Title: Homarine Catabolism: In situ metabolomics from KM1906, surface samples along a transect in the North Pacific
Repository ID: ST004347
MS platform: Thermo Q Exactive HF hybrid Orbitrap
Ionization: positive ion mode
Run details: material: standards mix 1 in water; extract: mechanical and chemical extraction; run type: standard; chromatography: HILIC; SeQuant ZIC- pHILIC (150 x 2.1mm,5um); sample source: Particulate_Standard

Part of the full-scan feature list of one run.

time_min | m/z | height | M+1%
10.93 | 87.056 | 1.9e5 | -
10.93 | 265.003 | 1.9e5 | -
10.93 | 178.059 | 1.4e5 | -
10.93 | 157.074 | 1.3e5 | -
10.95 | 83.061 | 8.3e5 | -
10.95 | 93.045 | 1.9e5 | -
10.95 | 60.058 | 1.4e5 | -
10.96 | 101.071 | 1.7e5 | -
11.01 | 230.096 | 9.9e6 | 9
11.01 | 252.078 | 1.7e6 | -
11.01 | 245.107 | 1.5e6 | 12
11.01 | 186.106 | 9.4e5 | 11
11.01 | 268.052 | 1.8e5 | -
11.01 | 95.061 | 1.5e5 | -
11.01 | 274.060 | 1.2e5 | -
11.01 | 244.075 | 1.2e5 | -
11.02 | 132.077 | 7.3e7 | 4
11.02 | 133.074 | 7.6e5 | -
11.02 | 114.066 | 5.3e5 | 7
11.02 | 457.169 | 3.4e5 | -
11.02 | 127.033 | 1.8e5 | -
11.04 | 184.090 | 1.6e5 | -
11.05 | 229.088 | 5.1e5 | 25
11.05 | 154.134 | 1.2e5 | -
11.07 | 232.092 | 4.6e5 | 15
11.07 | 481.167 | 1.7e5 | -
11.08 | 104.107 | 6.5e5 | -
11.08 | 261.102 | 1.9e5 | -
11.08 | 362.084 | 1.8e5 | -
11.08 | 347.074 | 1.2e5 | -
11.08 | 201.117 | 1.2e5 | -
11.10 | 258.110 | 2.8e7 | 9
11.10 | 280.092 | 2.2e6 | 10
11.10 | 198.124 | 4.7e5 | 12
11.10 | 346.082 | 3.6e5 | -
11.10 | 253.081 | 1.5e5 | -
11.10 | 462.043 | 1.1e5 | -
11.11 | 336.087 | 7.0e5 | 12
11.11 | 423.055 | 1.9e5 | 28
11.11 | 139.988 | 1.4e5 | -
11.14 | 296.066 | 1.2e5 | -
11.17 | 345.078 | 2.7e6 | -
11.17 | 367.060 | 2.9e5 | 18
11.17 | 125.071 | 1.5e5 | -
11.17 | 122.072 | 1.3e5 | -
11.28 | 168.029 | 1.1e7 | 8
11.28 | 213.087 | 3.9e5 | -
11.28 | 95.061 | 2.3e5 | -
11.28 | 140.034 | 1.4e5 | -
11.29 | 112.062 | 2.0e5 | -
11.29 | 112.040 | 1.7e5 | -
11.29 | 107.061 | 1.5e5 | -
11.29 | 135.055 | 1.4e5 | -
11.29 | 88.040 | 1.1e5 | -
11.31 | 106.050 | 1.7e6 | 4
11.31 | 357.069 | 3.4e5 | -
11.31 | 72.081 | 2.8e5 | -
11.31 | 100.076 | 2.1e5 | -
11.32 | 190.011 | 1.6e6 | 8
11.32 | 83.061 | 7.6e5 | -
11.32 | 117.045 | 2.0e5 | -
11.34 | 94.029 | 4.1e5 | 7
11.35 | 163.050 | 7.3e5 | -
11.35 | 60.045 | 4.2e5 | -
11.35 | 399.038 | 1.5e5 | -
11.37 | 190.071 | 5.9e6 | 8
11.37 | 355.074 | 3.9e6 | 11
11.37 | 377.056 | 2.2e6 | 12
11.37 | 367.094 | 9.4e5 | -
11.37 | 172.060 | 7.7e5 | 8
11.37 | 268.014 | 2.2e5 | -
11.37 | 131.053 | 2.2e5 | -
11.37 | 207.018 | 1.6e5 | -
11.37 | 228.027 | 1.6e5 | -
11.38 | 212.053 | 6.3e6 | 8
11.38 | 401.117 | 1.6e5 | -
11.40 | 83.061 | 7.5e5 | -
11.40 | 150.014 | 1.1e5 | -
11.41 | 84.045 | 1.3e6 | 6
11.41 | 113.108 | 2.9e5 | -
11.43 | 235.129 | 6.0e5 | 13
11.43 | 234.035 | 2.0e5 | -
11.43 | 171.076 | 1.8e5 | -
11.44 | 309.095 | 3.4e5 | -
11.44 | 102.055 | 2.5e5 | -
11.44 | 189.123 | 1.7e5 | -
11.46 | 60.058 | 1.3e5 | -
11.47 | 69.034 | 3.0e5 | -
11.49 | 308.091 | 3.2e6 | -
11.49 | 192.024 | 1.1e5 | -
11.50 | 330.073 | 8.8e5 | 11
11.50 | 310.087 | 1.7e5 | -
11.50 | 352.055 | 1.1e5 | -
11.55 | 139.988 | 1.6e5 | -
11.55 | 306.075 | 1.2e5 | -
11.56 | 76.040 | 4.2e5 | -
11.56 | 88.048 | 1.4e5 | -
11.58 | 87.064 | 1.8e5 | -
11.59 | 68.050 | 1.4e5 | -
11.61 | 104.071 | 2.1e7 | 4
11.61 | 87.045 | 3.6e6 | -
11.61 | 360.150 | 1.6e6 | 13
11.61 | 354.051 | 2.1e5 | -
11.61 | 128.071 | 1.3e5 | -
11.61 | 387.087 | 1.1e5 | -
11.63 | 86.061 | 3.9e6 | -
11.63 | 325.113 | 1.7e5 | -
11.63 | 127.039 | 1.2e5 | -
11.63 | 97.029 | 1.1e5 | -
11.64 | 69.034 | 6.6e5 | 4
11.64 | 60.064 | 3.6e5 | -
11.64 | 60.058 | 1.2e5 | -
11.66 | 148.060 | 4.3e6 | 6
11.66 | 80.050 | 2.1e5 | -
11.66 | 145.050 | 1.2e5 | -
11.67 | 365.106 | 6.5e6 | 13
11.67 | 114.092 | 5.1e5 | -
11.67 | 532.142 | 2.1e5 | 34
11.67 | 381.079 | 2.1e5 | 17
11.69 | 168.044 | 5.1e6 | 3
11.69 | 190.026 | 1.0e6 | 4
11.69 | 212.008 | 2.6e5 | -
11.79 | 269.062 | 8.8e5 | -
11.82 | 193.002 | 1.7e5 | -
11.84 | 178.986 | 1.4e5 | -
11.85 | 291.044 | 7.3e5 | 11
11.85 | 70.066 | 3.4e5 | -
11.87 | 198.085 | 3.2e6 | 7
11.87 | 134.045 | 1.2e6 | 4
11.87 | 262.051 | 5.5e5 | 5
11.88 | 176.103 | 1.4e7 | 7
11.88 | 159.076 | 9.4e6 | 6
11.88 | 184.073 | 7.5e6 | 5
11.88 | 113.071 | 1.1e6 | 6
11.88 | 206.055 | 4.3e5 | 7
11.88 | 115.087 | 2.3e5 | -
11.88 | 114.055 | 2.2e5 | -
11.88 | 214.059 | 1.3e5 | -
11.88 | 220.067 | 1.3e5 | -
11.90 | 116.071 | 3.1e5 | -
11.90 | 177.100 | 1.5e5 | -
11.91 | 178.009 | 1.7e5 | -
11.91 | 284.033 | 1.5e5 | -
11.93 | 88.040 | 1.7e5 | -
11.93 | 60.058 | 1.3e5 | -
11.94 | 176.055 | 4.7e6 | 6
11.94 | 158.045 | 1.6e6 | 7
11.94 | 199.041 | 4.0e5 | 18
11.96 | 221.113 | 6.2e5 | 8
11.96 | 84.045 | 4.5e5 | -
11.96 | 214.011 | 1.9e5 | -
11.97 | 60.058 | 1.4e5 | -
11.99 | 198.037 | 6.2e6 | -
11.99 | 425.044 | 2.9e5 | 16
11.99 | 220.019 | 2.4e5 | -
11.99 | 112.040 | 2.3e5 | -
11.99 | 373.085 | 1.7e5 | -
12.02 | 92.037 | 5.7e5 | -
12.08 | 241.031 | 1.0e6 | 6
12.08 | 263.013 | 5.1e5 | 6
12.16 | 274.123 | 2.2e5 | 12
12.16 | 60.058 | 1.1e5 | -
12.17 | 295.101 | 1.2e5 | -
12.20 | 273.119 | 1.7e6 | -
12.20 | 250.093 | 2.2e5 | 14
12.22 | 399.144 | 8.7e6 | 17
12.22 | 298.097 | 1.5e5 | 12
12.22 | 208.934 | 1.2e5 | -
12.22 | 162.998 | 1.2e5 | -
12.25 | 136.062 | 1.3e5 | -
12.28 | 75.056 | 2.8e5 | -
12.35 | 60.045 | 3.4e5 | -
12.38 | 190.993 | 4.7e5 | 8
12.39 | 212.975 | 1.3e5 | -
12.52 | 128.954 | 7.4e5 | -
12.55 | 62.982 | 1.9e5 | -
12.57 | 278.903 | 1.6e5 | -
12.65 | 95.050 | 1.3e5 | -
12.79 | 178.993 | 2.5e5 | -
12.85 | 305.001 | 1.5e5 | -
12.88 | 283.019 | 4.5e5 | 8
12.88 | 109.029 | 3.3e5 | 7
12.88 | 243.027 | 1.5e5 | -
12.88 | 360.996 | 1.4e5 | -
12.91 | 86.061 | 2.1e5 | -
12.98 | 98.985 | 4.9e5 | -
13.00 | 75.056 | 3.0e5 | -
13.00 | 171.005 | 2.5e5 | -
13.00 | 210.998 | 2.2e5 | -
13.00 | 214.969 | 1.6e5 | -
13.00 | 288.975 | 1.3e5 | -
13.07 | 62.982 | 1.9e5 | -
13.26 | 60.065 | 2.7e5 | -
13.28 | 86.097 | 1.2e5 | -
13.29 | 396.916 | 2.0e5 | -
13.31 | 291.130 | 6.2e6 | 11
13.31 | 313.112 | 2.9e5 | 11
13.31 | 400.887 | 2.2e5 | -
13.31 | 335.094 | 1.3e5 | 12
13.46 | 62.061 | 4.8e6 | -
13.48 | 124.070 | 2.2e5 | 7
13.50 | 312.041 | 2.5e5 | -
13.53 | 122.073 | 6.2e5 | -
13.53 | 305.001 | 1.4e5 | -
13.54 | 261.037 | 1.3e5 | -
13.56 | 124.070 | 1.8e5 | -
13.56 | 63.064 | 1.3e5 | -
13.57 | 127.039 | 1.6e5 | -
13.59 | 283.019 | 4.8e5 | 7
13.59 | 278.064 | 1.4e5 | -
13.60 | 360.996 | 1.5e5 | -
13.60 | 243.027 | 1.1e5 | -
13.62 | 225.016 | 1.7e5 | -
13.68 | 72.081 | 2.1e5 | -
13.70 | 112.062 | 1.9e5 | -
13.71 | 100.076 | 2.1e5 | -
13.74 | 102.092 | 1.4e5 | -
13.76 | 72.081 | 1.9e5 | -
13.79 | 98.985 | 2.4e5 | -
13.79 | 230.964 | 1.3e5 | -
13.85 | 208.982 | 3.2e5 | -
13.85 | 140.995 | 1.5e5 | -
13.87 | 286.959 | 1.4e5 | -
13.91 | 187.000 | 3.7e5 | -
13.91 | 272.970 | 1.3e5 | -
14.04 | 142.939 | 4.5e5 | -
14.05 | 262.888 | 2.7e5 | -
14.07 | 164.921 | 3.4e5 | -
14.24 | 190.972 | 2.4e5 | -
14.24 | 168.990 | 2.3e5 | -
14.26 | 268.949 | 1.4e5 | -
14.26 | 246.967 | 1.2e5 | -
14.29 | 212.954 | 1.3e5 | -
14.41 | 295.060 | 1.4e5 | -
14.43 | 112.062 | 2.2e5 | -
14.43 | 86.061 | 1.9e5 | -
14.43 | 102.092 | 1.3e5 | -
14.51 | 197.006 | 1.5e5 | -
14.54 | 218.988 | 3.1e5 | 8
14.54 | 88.076 | 2.9e5 | -
14.74 | 60.058 | 1.1e5 | -
14.98 | 236.998 | 1.3e5 | -
14.99 | 215.016 | 2.8e5 | -
15.01 | 88.076 | 2.9e5 | -
15.09 | 113.108 | 1.7e5 | -
15.10 | 112.062 | 1.1e5 | -
15.13 | 88.076 | 3.2e5 | -
15.15 | 104.107 | 3.5e7 | 0
15.15 | 105.111 | 1.9e6 | 4
15.23 | 60.058 | 1.1e5 | -
15.30 | 391.961 | 2.1e5 | -
15.32 | 124.087 | 2.8e5 | -
15.35 | 400.888 | 2.5e5 | -
15.41 | 61.040 | 4.6e5 | -
15.52 | 244.112 | 8.2e5 | -
15.53 | 139.018 | 1.1e5 | -
15.75 | 88.076 | 2.6e5 | -
15.77 | 139.988 | 1.3e5 | -
15.83 | 88.076 | 2.6e5 | -
16.03 | 133.097 | 3.4e6 | -
16.03 | 163.108 | 1.1e6 | 7
16.05 | 115.087 | 4.4e5 | -
16.08 | 116.071 | 1.7e6 | 6
16.08 | 70.066 | 4.1e5 | -
16.09 | 128.071 | 2.4e5 | 7
16.09 | 134.101 | 2.0e5 | -
16.09 | 145.097 | 1.5e5 | -
16.09 | 113.108 | 1.4e5 | -
16.12 | 88.076 | 2.8e5 | -
16.12 | 100.076 | 2.0e5 | -
16.17 | 86.061 | 1.6e5 | -
16.22 | 113.108 | 1.4e5 | -
16.23 | 474.894 | 1.3e5 | -
16.44 | 112.062 | 1.2e5 | -
16.45 | 60.058 | 1.1e5 | -
16.50 | 86.061 | 1.6e5 | -
16.62 | 396.916 | 2.7e5 | -
16.68 | 86.061 | 1.6e5 | -
16.87 | 60.065 | 2.6e5 | -
16.87 | 113.108 | 1.4e5 | -
16.89 | 88.076 | 2.9e5 | -
16.93 | 86.061 | 1.7e5 | -
17.23 | 128.954 | 5.2e5 | -
17.23 | 86.061 | 1.6e5 | -
17.26 | 178.986 | 1.2e5 | -
17.28 | 88.076 | 3.0e5 | -
17.28 | 139.988 | 1.4e5 | -
17.31 | 60.058 | 1.1e5 | -
17.39 | 124.087 | 2.2e5 | -
17.43 | 93.022 | 1.2e5 | -
17.43 | 193.002 | 1.2e5 | -
17.56 | 124.087 | 2.3e5 | -
17.56 | 100.076 | 2.1e5 | -
17.56 | 325.897 | 1.4e5 | -
17.57 | 257.933 | 5.4e6 | 0
17.57 | 262.888 | 1.6e6 | -
17.57 | 284.870 | 7.2e5 | -
17.57 | 274.959 | 4.2e5 | -
17.57 | 92.037 | 3.4e5 | -
17.57 | 514.859 | 3.0e5 | -
17.57 | 519.814 | 2.9e5 | -
17.57 | 279.915 | 2.2e5 | -
17.57 | 524.770 | 2.0e5 | -
17.57 | 306.852 | 2.0e5 | -
17.57 | 335.910 | 1.5e5 | -
17.57 | 546.752 | 1.2e5 | -
17.59 | 340.866 | 1.3e5 | -
17.60 | 95.050 | 2.1e5 | -
17.77 | 92.037 | 2.9e5 | -
17.90 | 163.108 | 1.4e5 | -
18.01 | 95.050 | 2.1e5 | -
18.04 | 92.037 | 2.6e5 | -
18.10 | 84.081 | 4.5e5 | -
18.13 | 147.113 | 2.0e6 | 7
18.13 | 130.086 | 9.6e5 | -
18.15 | 337.899 | 2.3e5 | -
18.19 | 92.037 | 2.9e5 | -
18.27 | 100.076 | 2.0e5 | -
18.30 | 92.037 | 2.8e5 | -
18.41 | 95.050 | 2.1e5 | -
18.41 | 113.108 | 1.4e5 | -
18.44 | 62.982 | 2.0e5 | -
18.57 | 92.037 | 2.4e5 | -
18.65 | 86.061 | 1.6e5 | -
18.66 | 88.076 | 2.9e5 | -
18.83 | 100.076 | 2.3e5 | -
18.83 | 70.066 | 1.6e5 | -
18.85 | 112.062 | 2.1e5 | -
18.91 | 116.071 | 2.0e5 | 10
18.94 | 62.982 | 2.3e5 | -
18.95 | 130.086 | 1.9e5 | -
18.95 | 130.098 | 1.5e5 | -
18.97 | 62.061 | 4.2e5 | -
18.97 | 86.061 | 1.7e5 | -
18.98 | 95.050 | 2.7e5 | -
18.98 | 176.116 | 1.9e5 | -
18.98 | 158.093 | 1.6e5 | -
19.00 | 175.119 | 1.4e7 | 6
19.08 | 88.076 | 3.1e5 | -
19.21 | 113.108 | 1.4e5 | -
19.23 | 204.123 | 1.2e5 | -
19.23 | 104.107 | 1.2e5 | -
19.28 | 92.037 | 2.8e5 | -
19.29 | 88.076 | 2.9e5 | -
19.31 | 62.061 | 3.9e5 | -
19.32 | 60.045 | 6.1e5 | -
19.43 | 62.983 | 2.2e5 | -
19.65 | 93.022 | 1.3e5 | -
19.69 | 95.050 | 2.6e5 | -
19.73 | 92.037 | 2.3e5 | -
19.73 | 474.894 | 1.2e5 | -
19.77 | 95.050 | 2.3e5 | -
19.83 | 95.050 | 3.0e5 | -
19.85 | 112.062 | 1.3e5 | -
19.86 | 100.076 | 2.2e5 | -
20.00 | 92.037 | 2.3e5 | -
20.02 | 86.061 | 1.7e5 | -
20.08 | 86.061 | 1.4e5 | -
20.13 | 62.982 | 2.5e5 | -
20.14 | 60.045 | 5.8e5 | -
20.16 | 88.076 | 2.9e5 | -
20.19 | 124.087 | 1.7e5 | -
20.21 | 86.061 | 1.5e5 | -
20.22 | 95.050 | 2.9e5 | -
20.33 | 88.076 | 2.7e5 | -
20.35 | 86.061 | 1.4e5 | -
20.41 | 86.061 | 1.5e5 | -
20.44 | 124.087 | 1.7e5 | -
20.45 | 62.982 | 2.6e5 | -
20.47 | 86.061 | 1.6e5 | -
20.50 | 95.050 | 2.8e5 | -
20.56 | 396.916 | 2.8e5 | -
20.58 | 92.037 | 2.2e5 | -
20.58 | 322.910 | 1.2e5 | -
20.59 | 88.076 | 3.0e5 | -
20.66 | 113.108 | 1.3e5 | -
20.86 | 86.061 | 1.5e5 | -
20.95 | 100.076 | 2.6e5 | -
20.95 | 112.062 | 2.3e5 | -
20.95 | 210.058 | 1.4e5 | -
20.97 | 95.050 | 3.6e5 | -
20.97 | 102.092 | 1.3e5 | -
21.04 | 86.061 | 1.7e5 | -
21.07 | 75.056 | 4.3e5 | -
21.11 | 113.108 | 1.3e5 | -
21.12 | 124.087 | 1.7e5 | -
21.12 | 382.877 | 1.1e5 | -
21.14 | 97.992 | 1.5e5 | -
21.14 | 93.022 | 1.3e5 | -
21.17 | 88.076 | 3.0e5 | 6
21.17 | 139.018 | 1.3e5 | -
21.23 | 113.108 | 1.3e5 | -
21.31 | 60.045 | 6.6e5 | -
21.55 | 92.037 | 2.0e5 | -
21.65 | 62.061 | 3.3e5 | -
21.71 | 114.092 | 6.4e5 | -
21.73 | 119.069 | 2.3e5 | -
21.74 | 231.116 | 1.8e6 | -
21.74 | 259.148 | 2.5e5 | 14
21.74 | 112.062 | 2.4e5 | -
